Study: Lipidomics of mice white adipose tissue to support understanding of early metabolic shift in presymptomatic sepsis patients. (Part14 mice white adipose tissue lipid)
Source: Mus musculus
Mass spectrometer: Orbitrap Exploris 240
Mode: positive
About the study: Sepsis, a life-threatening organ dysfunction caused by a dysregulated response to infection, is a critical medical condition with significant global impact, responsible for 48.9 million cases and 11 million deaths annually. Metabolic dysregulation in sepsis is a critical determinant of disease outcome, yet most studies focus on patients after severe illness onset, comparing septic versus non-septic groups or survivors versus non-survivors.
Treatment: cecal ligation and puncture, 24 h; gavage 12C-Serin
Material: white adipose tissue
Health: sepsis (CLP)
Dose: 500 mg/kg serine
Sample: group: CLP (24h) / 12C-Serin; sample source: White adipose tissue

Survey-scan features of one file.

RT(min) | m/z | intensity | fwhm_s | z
15.92 | 496.421 | 4.8e5 | 8 | -
15.92 | 754.691 | 4.7e5 | 9 | -
15.93 | 980.868 | 1.8e6 | 5 | 1
15.93 | 203.086 | 1.8e6 | 7 | -
15.93 | 937.796 | 1.3e6 | 5 | -
15.93 | 910.786 | 8.4e5 | 5 | -
15.93 | 961.689 | 4.8e5 | 7 | -
15.93 | 986.700 | 4.7e5 | 5 | -
15.93 | 484.385 | 4.4e5 | 3 | -
15.94 | 806.724 | 1.3e6 | 5 | 1
15.94 | 1380.461 | 9.4e5 | 3 | 1
15.94 | 1436.519 | 8.7e5 | 3 | 1
15.94 | 1378.459 | 7.3e5 | 3 | -
15.94 | 1435.523 | 5.7e5 | 3 | -
15.95 | 946.786 | 2.6e6 | 4 | 1
15.95 | 683.601 | 1.4e6 | 7 | 1
15.95 | 1002.850 | 6.9e5 | 3 | 1
15.95 | 977.834 | 6.1e5 | 3 | -
15.95 | 925.729 | 6.0e5 | 4 | -
15.95 | 495.428 | 5.1e5 | 3 | -
15.95 | 614.483 | 3.9e5 | 2 | -
15.95 | 848.770 | 3.0e5 | 4 | -
15.95 | 468.390 | 3.0e5 | 11 | -
15.97 | 742.675 | 2.1e6 | 9 | 1
15.97 | 728.659 | 1.6e6 | 9 | 1
15.97 | 889.805 | 1.2e6 | 3 | 1
15.97 | 989.846 | 6.8e5 | 3 | -
15.97 | 951.744 | 5.5e5 | 3 | -
15.97 | 962.816 | 4.1e5 | 3 | -
15.97 | 967.716 | 3.7e5 | 3 | 1
15.97 | 942.704 | 2.5e5 | 3 | -
15.97 | 774.691 | 2.2e5 | 9 | -
15.98 | 978.848 | 1.8e6 | 4 | 1
15.98 | 837.694 | 1.3e6 | 5 | 1
15.98 | 964.833 | 8.5e5 | 5 | 1
15.98 | 874.785 | 8.5e5 | 4 | -
15.98 | 853.668 | 6.4e5 | 4 | 1
15.99 | 721.552 | 7.6e5 | 7 | 1
15.99 | 863.270 | 2.7e5 | 3 | -
16.01 | 863.710 | 2.8e6 | 5 | 1
16.01 | 879.684 | 1.6e6 | 5 | 1
16.01 | 371.241 | 2.5e5 | 9 | -
16.02 | 1026.293 | 1.9e6 | 3 | -
16.03 | 889.726 | 2.6e6 | 5 | 1
16.03 | 905.699 | 1.4e6 | 5 | 1
16.04 | 941.836 | 1.6e6 | 5 | 1
16.05 | 288.922 | 5.1e5 | 11 | -
16.05 | 226.952 | 2.8e5 | 11 | -
16.07 | 1350.371 | 5.0e5 | 4 | 1
16.07 | 953.759 | 4.0e5 | 3 | 1
16.07 | 1407.436 | 2.7e5 | 4 | 1
16.08 | 815.652 | 5.2e5 | 3 | 1
16.08 | 1004.864 | 3.8e5 | 4 | 1
16.08 | 969.731 | 2.8e5 | 4 | 1
16.08 | 990.849 | 2.6e5 | 4 | 1
16.09 | 978.848 | 2.3e6 | 4 | 1
16.09 | 927.742 | 2.3e6 | 4 | 1
16.09 | 943.715 | 1.5e6 | 4 | 1
16.09 | 964.833 | 1.3e6 | 5 | 1
16.09 | 799.679 | 1.2e6 | 4 | 1
16.09 | 948.802 | 1.2e6 | 5 | 1
16.09 | 950.814 | 1.1e6 | 5 | 1
16.09 | 836.771 | 5.9e5 | 4 | 1
16.10 | 850.784 | 1.9e6 | 3 | 1
16.10 | 768.708 | 1.1e6 | 5 | 1
16.10 | 910.786 | 5.6e5 | 5 | 1
16.10 | 824.770 | 4.9e5 | 4 | 1
16.10 | 861.769 | 4.9e5 | 5 | -
16.10 | 242.121 | 2.5e5 | 9 | -
16.11 | 1456.475 | 4.0e5 | 3 | -
16.11 | 548.504 | 2.1e5 | 8 | -
16.12 | 909.668 | 3.7e5 | 3 | -
16.14 | 1063.301 | 1.6e6 | 3 | 2
16.14 | 945.716 | 8.6e5 | 9 | 1
16.14 | 939.695 | 5.0e5 | 3 | -
16.14 | 1475.069 | 4.5e5 | 3 | -
16.15 | 575.503 | 5.5e5 | 6 | -
16.16 | 526.431 | 4.6e5 | 69 | -
16.17 | 203.086 | 2.5e6 | 4 | -
16.17 | 700.597 | 9.3e5 | 7 | -
16.17 | 218.196 | 8.8e5 | 5 | -
16.17 | 935.685 | 8.8e5 | 6 | -
16.17 | 601.519 | 7.9e5 | 5 | -
16.17 | 218.190 | 6.8e5 | 5 | -
16.17 | 573.488 | 5.8e5 | 5 | -
16.17 | 242.121 | 5.3e5 | 4 | -
16.19 | 913.798 | 1.8e6 | 5 | -
16.19 | 224.700 | 8.5e5 | 5 | -
16.19 | 227.451 | 6.8e5 | 6 | -
16.19 | 482.405 | 4.8e5 | 15 | -
16.20 | 982.880 | 2.5e6 | 5 | 1
16.20 | 968.864 | 2.4e6 | 5 | 1
16.20 | 971.730 | 1.0e6 | 5 | 1
16.20 | 300.145 | 7.9e5 | 110 | -
16.21 | 939.812 | 1.3e6 | 4 | -
16.21 | 949.806 | 6.4e5 | 4 | -
16.22 | 782.722 | 8.8e5 | 10 | 1
16.23 | 757.693 | 5.0e5 | 3 | -
16.23 | 664.457 | 4.0e5 | 12 | -
16.24 | 980.863 | 1.9e6 | 5 | 1
